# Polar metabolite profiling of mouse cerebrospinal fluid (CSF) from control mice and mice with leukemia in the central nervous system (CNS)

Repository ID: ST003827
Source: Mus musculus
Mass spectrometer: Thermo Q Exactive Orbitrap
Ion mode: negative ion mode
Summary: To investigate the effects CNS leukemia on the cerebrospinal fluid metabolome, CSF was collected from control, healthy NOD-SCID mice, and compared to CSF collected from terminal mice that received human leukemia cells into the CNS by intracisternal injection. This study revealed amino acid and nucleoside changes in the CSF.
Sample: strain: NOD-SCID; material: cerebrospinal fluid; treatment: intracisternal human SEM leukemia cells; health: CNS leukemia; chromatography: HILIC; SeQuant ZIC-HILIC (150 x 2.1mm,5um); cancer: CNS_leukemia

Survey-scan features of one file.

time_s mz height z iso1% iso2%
369 85.030 8.5e5 - - -
369 247.046 7.1e5 - - -
369 399.960 6.0e5 - - -
369 126.986 5.8e5 - - -
369 271.035 5.4e5 - - -
369 301.057 4.8e5 - - -
371 113.024 1.3e6 - - -
371 394.878 1.0e6 - - -
371 148.044 1.0e6 - - -
371 279.991 6.9e5 - - -
371 109.041 6.4e5 - - -
371 230.995 5.5e5 - - -
371 395.060 5.4e5 - - -
371 270.062 4.8e5 - - -
371 276.010 4.7e5 - - -
372 89.021 1.7e6 - - -
372 171.030 8.4e5 - - -
372 152.985 6.4e5 - - -
372 594.979 5.9e5 - - -
372 269.032 5.8e5 - - -
372 84.331 5.3e5 - - -
372 394.824 4.7e5 - - -
374 812.923 3.9e6 - - -
374 246.023 1.9e6 - - -
374 286.919 1.8e6 - - -
374 229.977 8.3e5 - - -
374 275.058 7.4e5 - - -
374 131.035 6.7e5 - - -
374 88.106 6.7e5 - - -
374 492.983 6.5e5 - - -
375 426.938 2.0e6 - - -
376 136.040 1.3e6 - - -
376 89.002 1.3e6 - - -
376 586.993 8.8e5 - - -
376 288.041 6.6e5 - - -
376 231.051 6.3e5 - - -
376 148.033 5.7e5 - - -
377 245.039 1.6e6 - - -
377 127.004 1.3e6 - - -
377 148.044 1.1e6 - - -
377 203.083 8.7e5 - - -
377 295.885 7.6e5 - - -
377 137.036 6.1e5 - - -
377 395.107 5.1e5 - - -
378 321.064 1.4e6 - - -
379 89.021 2.8e6 - - -
379 154.058 2.1e6 - - -
379 235.046 1.5e6 - - -
379 761.970 8.3e5 - - -
379 303.053 8.2e5 - - -
379 586.011 5.0e5 - - -
379 84.332 4.7e5 - - -
379 556.982 4.6e5 - - -
380 394.909 6.7e5 - - -
380 172.025 2.0e6 - - -
380 814.920 7.6e5 - - -
380 509.015 6.0e5 - - -
380 88.107 4.9e5 - - -
380 144.030 4.5e5 - - -
382 89.047 1.5e6 - - -
382 201.088 1.1e6 - - -
382 306.967 1.0e6 - - -
382 243.051 7.6e5 - - -
382 165.067 5.5e5 - - -
383 566.978 1.1e6 - - -
384 159.030 4.1e6 - - -
384 171.005 2.9e6 - - -
384 100.040 2.8e6 - - -
384 141.019 2.0e6 - - -
384 726.996 6.8e5 - - -
384 122.025 6.4e5 - - -
384 551.042 6.4e5 - - -
384 82.030 4.8e5 - - -
384 263.058 4.8e5 - - -
385 395.181 1.4e6 - - -
385 114.024 8.6e5 - - -
385 156.996 5.5e5 - - -
387 525.010 5.7e5 - - -
387 243.099 5.3e5 - - -
387 395.023 5.1e5 - - -
388 187.049 2.4e6 - - -
388 689.027 6.9e5 - - -
388 213.041 5.6e5 - - -
388 89.033 5.4e5 - - -
390 243.032 3.5e6 - - -
390 582.019 1.9e6 - - -
390 585.012 1.1e6 - - -
390 157.062 7.1e5 - - -
390 106.023 7.0e5 - - -
390 184.025 5.2e5 - - -
390 127.015 5.0e5 - - -
390 89.015 4.6e5 - - -
392 217.053 1.8e6 - - -
392 288.918 8.3e5 - - -
392 345.064 5.6e5 - - -
392 395.167 4.8e5 - - -
393 91.029 3.6e6 - - -
393 161.009 3.4e6 - - -
393 337.042 1.5e6 - - -
393 242.036 1.0e6 - - -
